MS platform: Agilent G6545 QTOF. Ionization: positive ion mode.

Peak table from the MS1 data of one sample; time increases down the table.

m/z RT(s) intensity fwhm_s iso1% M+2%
603.043 204 1.6e4 7 34 17
348.090 204 1.1e4 4 22 -
544.217 204 5.7e3 6 33 -
193.131 204 5.4e3 4 - -
501.071 204 3.7e3 4 - -
291.243 204 3.3e3 4 - -
826.363 204 3.0e3 4 49 -
886.348 205 5.4e3 5 52 23
331.259 205 5.1e3 3 - -
291.134 205 4.2e3 5 - -
627.188 205 6.0e3 4 - -
547.108 206 1.6e4 3 29 -
299.055 206 4.2e3 4 30 -
702.275 206 3.6e3 6 47 -
590.258 206 3.1e3 3 - -
1000.322 206 3.0e3 3 59 -
322.082 206 2.8e3 3 - -
569.093 206 2.8e3 5 - -
643.160 206 2.8e3 6 54 -
532.257 206 2.8e3 9 - -
467.095 206 1.2e4 4 24 -
628.172 206 1.1e4 3 - -
628.237 206 6.2e3 6 - -
483.069 206 4.2e3 4 - -
684.160 206 2.9e3 8 - -
603.217 207 1.6e4 5 - -
385.184 207 1.1e4 5 23 -
578.200 207 9.5e3 5 - -
297.587 207 6.5e3 7 46 -
332.134 207 5.6e3 8 - -
131.050 207 4.5e3 4 - -
688.184 207 4.0e3 8 - -
319.582 207 3.3e3 6 - -
163.076 207 3.2e3 5 - -
872.370 207 3.1e3 5 56 -
340.096 207 2.8e3 6 - -
499.123 207 9.9e3 9 29 16
493.133 207 9.1e3 4 25 21
517.134 207 8.8e3 8 32 -
399.199 207 8.2e3 4 27 -
